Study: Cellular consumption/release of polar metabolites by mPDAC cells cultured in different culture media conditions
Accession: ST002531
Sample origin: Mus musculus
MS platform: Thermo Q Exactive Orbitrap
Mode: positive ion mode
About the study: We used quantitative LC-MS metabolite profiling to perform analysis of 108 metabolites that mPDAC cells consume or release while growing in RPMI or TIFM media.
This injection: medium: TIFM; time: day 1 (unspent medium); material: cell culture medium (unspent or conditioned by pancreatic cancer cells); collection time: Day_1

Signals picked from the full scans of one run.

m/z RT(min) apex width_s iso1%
80.151 5.92 1.1e5 14 -
159.089 5.94 5.2e5 14 -
245.127 5.94 5.1e5 17 -
251.109 5.94 3.0e5 14 -
662.505 5.94 2.9e5 14 -
523.463 5.94 2.7e5 38 -
241.107 5.94 2.1e5 20 -
116.029 5.94 2.1e5 11 -
98.860 5.94 1.6e5 13 -
411.563 5.94 1.6e5 8 -
287.218 5.94 1.5e5 11 -
216.330 5.94 1.3e5 10 -
129.066 5.94 1.3e5 28 -
74.540 5.94 1.0e5 7 -
137.038 5.96 8.4e5 21 -
137.033 5.96 7.8e5 13 -
638.022 5.96 4.2e5 18 -
179.076 5.96 3.7e5 17 -
474.381 5.96 2.8e5 19 -
865.300 5.96 2.3e5 10 -
350.415 5.96 2.2e5 34 -
586.861 5.96 2.0e5 19 -
125.920 5.96 1.6e5 15 -
437.017 5.96 1.4e5 12 -
106.000 5.96 1.2e5 14 -
72.699 5.96 1.1e5 24 -
78.099 5.96 1.1e5 13 -
137.058 5.98 7.4e5 5 -
271.363 5.98 1.6e5 8 -
160.097 5.98 1.6e5 25 -
98.002 5.98 1.5e5 25 -
81.563 5.98 1.4e5 27 -
195.135 6.00 5.7e5 15 -
553.821 6.00 2.9e5 7 -
335.025 6.00 2.5e5 7 -
753.799 6.00 2.3e5 19 -
341.136 6.00 1.5e5 7 -
75.486 6.00 1.2e5 20 -
73.611 6.00 1.1e5 13 -
355.165 6.02 3.6e5 14 -
268.155 6.02 2.8e5 8 -
188.445 6.02 1.8e5 26 -
232.648 6.02 1.8e5 26 -
469.809 6.02 1.7e5 20 -
98.857 6.02 9.4e4 9 -
137.064 6.04 7.0e5 17 -
391.285 6.04 3.8e5 22 -
201.160 6.04 3.6e5 28 -
400.245 6.04 2.7e5 24 -
345.131 6.04 2.4e5 13 -
156.077 6.04 2.0e5 24 -
115.618 6.04 1.4e5 23 -
173.137 6.06 1.7e5 8 -
205.906 6.06 1.3e5 9 -
167.101 6.06 1.1e5 8 -
132.094 6.08 6.1e5 19 -
269.138 6.08 6.0e5 13 -
99.056 6.08 4.3e5 63 -
127.422 6.08 3.8e5 5 -
81.207 6.08 1.2e5 21 -
74.540 6.08 9.3e4 8 -
159.502 6.10 4.8e5 25 -
158.154 6.10 3.5e5 25 -
638.010 6.10 3.2e5 8 -
75.032 6.10 1.8e5 14 -
384.581 6.10 1.5e5 13 -
94.053 6.10 1.2e5 12 -
73.306 6.10 8.1e4 12 -
132.110 6.12 6.9e5 14 -
132.084 6.12 6.6e5 9 -
423.998 6.12 4.7e5 11 -
192.066 6.12 4.6e5 12 -
191.111 6.12 3.8e5 24 -
129.102 6.12 1.6e5 8 -
464.115 6.12 1.6e5 8 -
213.094 6.12 1.6e5 13 -
72.399 6.12 1.6e5 17 -
121.900 6.12 1.4e5 12 -
98.953 6.12 1.2e5 17 -
105.999 6.12 1.2e5 8 -
444.271 6.12 1.1e5 8 -
176.066 6.14 3.4e5 11 -
193.134 6.14 2.9e5 28 -
218.123 6.14 2.9e5 8 -
662.518 6.14 2.2e5 14 -
188.441 6.14 1.9e5 9 -
224.260 6.14 1.7e5 9 -
440.386 6.14 1.7e5 24 -
155.091 6.14 1.7e5 19 -
113.241 6.14 1.5e5 21 -
264.963 6.14 1.4e5 14 -
88.775 6.14 1.2e5 8 -
90.043 6.14 1.2e5 12 -
115.018 6.14 1.2e5 12 -
125.920 6.14 1.0e5 13 -
70.637 6.14 9.8e4 11 -
84.881 6.14 9.7e4 8 -
83.753 6.14 8.5e4 15 -
202.100 6.16 3.3e5 12 -
280.166 6.16 2.6e5 12 -
313.176 6.16 2.5e5 68 -
230.140 6.16 2.5e5 22 -
865.335 6.16 2.2e5 13 -
336.327 6.16 2.0e5 13 -
195.122 6.16 1.5e5 17 -
137.119 6.16 1.4e5 11 -
522.380 6.16 1.4e5 8 -
87.100 6.18 7.5e5 11 -
469.437 6.18 5.6e5 15 40
553.791 6.18 2.8e5 8 -
146.060 6.18 1.6e5 13 -
216.059 6.18 1.5e5 15 -
438.379 6.18 1.4e5 13 -
132.119 6.20 5.5e5 17 -
678.291 6.20 5.0e5 15 -
335.005 6.20 2.2e5 9 -
514.313 6.20 2.0e5 14 -
91.113 6.22 2.4e5 14 -
212.106 6.22 2.2e5 9 -
257.170 6.22 1.9e5 6 -
132.087 6.24 8.6e5 14 -
152.074 6.24 2.6e5 17 -
354.337 6.24 2.3e5 21 -
90.092 6.24 1.8e5 21 -
185.129 6.24 1.7e5 21 -
148.070 6.24 1.5e5 13 -
237.137 6.26 4.3e5 17 -
223.157 6.26 2.5e5 19 -
164.092 6.26 2.0e5 19 -
306.182 6.26 1.9e5 17 -
148.061 6.26 1.5e5 8 -
150.113 6.26 1.4e5 13 -
132.091 6.28 4.0e5 9 -
290.270 6.28 2.0e5 18 -
185.093 6.28 1.6e5 19 -
341.052 6.28 1.5e5 11 -
310.311 6.28 1.3e5 13 -
224.126 6.29 2.1e5 11 -
173.137 6.29 2.1e5 12 -
341.107 6.29 1.6e5 11 -
342.202 6.29 1.4e5 7 -
189.149 6.29 1.2e5 7 -
168.139 6.31 2.7e5 18 -
172.054 6.33 8.5e5 18 -
166.108 6.33 1.6e5 22 -
85.235 6.33 1.4e5 6 -
81.207 6.33 1.1e5 8 -
100.112 6.35 3.3e5 11 -
213.154 6.35 2.9e5 15 -
144.150 6.35 1.4e5 13 -
204.108 6.37 9.4e5 14 -
162.105 6.37 2.1e5 9 -
360.177 6.37 1.3e5 13 -
350.418 6.39 2.7e5 11 -
159.443 6.39 2.4e5 26 -
668.363 6.39 2.4e5 9 -
424.003 6.41 7.1e5 17 -
145.050 6.41 6.3e5 13 -
464.100 6.41 2.4e5 7 -
105.999 6.41 1.8e5 5 -
74.242 6.41 1.4e5 14 -
98.825 6.41 1.2e5 10 -
121.900 6.43 2.0e5 8 -
108.151 6.43 1.6e5 41 -
166.090 6.45 4.3e5 8 -
104.073 6.45 2.1e5 12 -
98.834 6.45 1.6e5 12 -
107.967 6.45 1.2e5 13 -
144.102 6.47 8.8e5 15 -
100.112 6.47 5.3e5 11 -
199.181 6.47 4.5e5 23 -
102.092 6.47 3.8e5 17 -
335.009 6.47 3.6e5 10 -
130.087 6.47 2.1e5 10 -
608.141 6.47 2.0e5 13 -
127.073 6.49 8.7e5 11 -
86.060 6.49 3.4e5 17 -
350.414 6.49 2.8e5 8 -
204.186 6.49 2.4e5 12 -
74.260 6.49 1.6e5 10 -
78.099 6.49 1.4e5 15 -
95.061 6.51 4.5e5 4 -
191.112 6.51 3.4e5 8 -
204.062 6.51 2.4e5 12 -
135.067 6.53 4.7e5 13 -
141.040 6.55 9.5e5 27 -
186.169 6.55 2.7e5 15 -
132.118 6.57 8.7e5 17 -
312.401 6.57 2.9e5 17 -
753.792 6.59 4.6e5 13 -
197.556 6.59 3.9e5 15 -
120.102 6.61 8.0e5 17 -
149.338 6.61 4.6e5 19 -
271.378 6.61 4.3e5 6 -
71.804 6.61 3.5e5 19 -
98.848 6.61 3.3e5 24 -
109.809 6.61 3.1e5 26 -
343.190 6.63 9.0e5 17 -
74.097 6.63 8.1e5 122 -
288.192 6.63 8.0e5 9 -
87.100 6.63 5.6e5 13 -
159.439 6.63 5.0e5 14 -
250.889 6.63 4.9e5 18 -
350.419 6.63 4.7e5 18 -
256.782 6.63 4.7e5 21 -
136.105 6.63 4.6e5 19 -
294.448 6.63 4.6e5 15 -
92.482 6.63 4.5e5 12 -
104.427 6.63 4.1e5 15 -
82.647 6.63 3.8e5 12 -
384.581 6.63 3.6e5 18 -
96.145 6.63 3.5e5 18 -
341.050 6.63 3.5e5 26 -
121.251 6.63 3.4e5 24 -
106.000 6.63 3.3e5 11 -
88.782 6.63 3.3e5 14 -
87.603 6.63 2.8e5 15 -
84.881 6.63 2.6e5 7 -
74.852 6.63 2.4e5 26 -
71.510 6.63 2.3e5 12 -
159.499 6.65 9.4e5 27 -
133.099 6.65 9.0e5 8 -
335.043 6.65 7.8e5 8 -
662.516 6.65 6.5e5 18 -
638.339 6.65 4.7e5 17 -
221.040 6.65 4.6e5 17 -
173.116 6.65 4.5e5 15 -
158.611 6.65 4.4e5 14 -
395.813 6.65 4.4e5 17 -
86.032 6.65 4.2e5 23 -
162.562 6.65 4.2e5 19 -
384.585 6.65 4.1e5 20 -
206.286 6.65 4.1e5 21 -
128.709 6.65 4.1e5 18 -
89.217 6.65 4.0e5 17 -
94.786 6.65 3.9e5 17 -
74.238 6.65 3.9e5 14 -
271.093 6.65 3.9e5 15 -
152.945 6.65 3.8e5 23 -
437.022 6.65 3.4e5 15 -
74.237 6.65 3.3e5 13 -
102.889 6.65 3.3e5 20 -
464.366 6.65 3.1e5 10 -
74.255 6.65 3.1e5 10 -
98.002 6.65 2.8e5 26 -
865.306 6.67 6.7e5 15 -
159.442 6.67 6.7e5 8 -
753.781 6.67 6.2e5 15 -
523.469 6.67 6.0e5 17 -
668.358 6.67 5.6e5 19 -
424.009 6.67 5.6e5 7 -
79.029 6.67 5.3e5 14 -
270.085 6.67 5.2e5 11 -
586.856 6.67 4.9e5 15 -
301.949 6.67 4.8e5 12 -
271.385 6.67 4.8e5 5 -
264.963 6.67 4.8e5 11 -
85.261 6.67 4.5e5 7 -
216.328 6.67 4.5e5 17 -
232.649 6.67 4.3e5 20 -
144.157 6.67 4.1e5 15 -
245.196 6.67 4.0e5 15 -
79.115 6.67 3.8e5 17 -
107.608 6.67 3.7e5 23 -
903.639 6.67 3.7e5 15 -
81.562 6.67 3.6e5 19 -
93.455 6.67 2.9e5 18 -
72.699 6.67 2.7e5 17 -
424.044 6.69 8.4e5 8 -
865.329 6.69 6.4e5 21 -
92.482 6.69 5.2e5 13 -
159.558 6.69 5.1e5 19 -
340.932 6.69 5.1e5 7 -
224.283 6.69 5.0e5 8 -
373.062 6.69 4.7e5 15 -
350.412 6.69 4.7e5 8 -
294.444 6.69 4.6e5 7 -
360.174 6.69 4.4e5 14 -
192.272 6.69 4.3e5 15 -
85.260 6.69 4.3e5 23 -
287.220 6.69 4.2e5 13 -
80.150 6.69 3.8e5 19 -
165.626 6.69 3.4e5 24 -
201.665 6.69 3.1e5 11 -
88.810 6.69 2.9e5 20 -
184.731 6.71 5.2e5 15 -
119.328 6.71 5.2e5 15 -
469.806 6.71 5.2e5 8 -
159.561 6.71 5.1e5 6 -
272.080 6.71 4.8e5 12 -
411.561 6.71 4.3e5 20 -
168.776 6.71 4.3e5 17 -
74.246 6.71 3.9e5 19 -
86.420 6.71 3.0e5 17 -
95.061 6.71 3.0e5 29 -
73.611 6.71 2.4e5 12 -
401.187 6.73 8.3e5 12 -
336.086 6.73 4.7e5 14 -
75.486 6.73 3.3e5 19 -
99.431 6.73 3.0e5 19 -
85.222 6.73 2.7e5 8 -
78.099 6.73 2.4e5 8 -
423.999 6.75 9.6e5 13 -
188.445 6.75 5.9e5 17 -
99.056 6.75 5.0e5 7 -
257.148 6.75 4.8e5 21 -
97.533 6.75 3.7e5 25 -
85.229 6.75 3.6e5 10 -
211.764 6.75 3.3e5 7 -
74.241 6.75 2.8e5 11 -
307.045 6.77 9.4e5 15 -
150.051 6.77 8.2e5 13 -
151.058 6.77 7.1e5 8 -
335.008 6.77 5.2e5 4 -
469.816 6.77 3.3e5 13 -
72.399 6.77 1.7e5 8 -
241.155 6.79 4.9e5 102 -
150.076 6.79 3.5e5 6 -
391.285 6.79 2.9e5 67 -
86.060 6.79 2.6e5 14 -
150.067 6.81 5.7e5 14 -
422.128 6.81 5.4e5 13 -
166.087 6.81 3.5e5 20 -
240.143 6.83 3.8e5 79 -
142.063 6.83 2.7e5 12 -
102.055 6.83 2.4e5 13 -
384.323 6.83 1.4e5 8 -
678.291 6.85 7.5e5 33 21
286.098 6.85 3.3e5 10 -
123.056 6.85 3.0e5 10 -
271.363 6.85 2.4e5 5 -
151.058 6.87 1.0e6 12 -
477.168 6.87 4.0e5 12 -
388.191 6.87 3.3e5 14 -
260.163 6.87 3.3e5 13 -
180.160 6.87 3.0e5 14 -
194.023 6.87 2.6e5 7 -
127.087 6.87 2.6e5 97 -
361.147 6.87 2.5e5 12 -
95.342 6.87 2.4e5 5 -
154.073 6.87 1.7e5 13 -
482.407 6.87 1.2e5 10 -
204.134 6.89 2.2e5 12 -
283.123 6.89 2.2e5 50 -
662.509 6.89 2.2e5 8 -
226.181 6.89 2.1e5 13 -
168.139 6.89 1.9e5 67 -
78.587 6.89 1.7e5 5 -
190.078 6.89 1.7e5 11 -
151.097 6.89 1.5e5 10 -
333.101 6.89 1.5e5 7 -
191.085 6.91 5.8e5 13 -
74.024 6.91 1.5e5 11 -
163.108 6.91 1.3e5 18 -
189.149 6.91 9.8e4 21 -
678.792 6.93 4.1e5 13 -
193.134 6.93 2.6e5 72 -
246.125 6.93 2.3e5 16 -
228.036 6.93 1.7e5 13 -
553.842 6.93 1.7e5 7 -
409.188 6.93 1.5e5 13 -
753.794 6.93 1.0e5 13 -
94.053 6.93 9.8e4 18 -
271.379 6.93 8.9e4 10 -
132.081 6.95 3.1e5 16 -
170.061 6.95 3.1e5 16 -
216.135 6.95 3.0e5 17 -
249.062 6.95 2.6e5 19 -
230.140 6.95 1.8e5 49 -
250.892 6.95 1.1e5 11 -
198.113 6.95 9.6e4 11 -
142.066 6.95 8.2e4 12 -
118.083 6.97 6.6e5 7 -
159.092 6.97 6.3e5 16 -
197.019 6.97 1.8e5 10 -
130.066 6.97 1.7e5 16 -
190.144 6.97 1.2e5 8 -
443.230 6.97 1.0e5 10 -
245.150 6.97 9.9e4 35 -
144.077 6.97 7.8e4 10 -
416.216 6.97 7.5e4 28 -
172.110 6.97 7.5e4 12 -
97.533 6.97 7.0e4 18 -
125.108 6.97 6.9e4 8 -
146.061 6.99 7.9e5 17 -
144.081 6.99 5.1e5 14 -
90.092 6.99 4.9e5 17 -
125.071 6.99 3.2e5 53 -
277.200 6.99 2.0e5 71 -
424.035 6.99 1.8e5 10 -
206.095 6.99 1.8e5 18 -
310.311 6.99 1.7e5 18 -
335.035 6.99 1.4e5 7 -
245.195 6.99 7.8e4 25 -
199.108 7.01 2.0e5 17 -
150.086 7.01 9.9e4 7 -
113.108 7.01 9.9e4 18 -
344.229 7.01 7.4e4 28 -
117.085 7.03 3.0e5 7 -
239.107 7.03 2.4e5 20 -
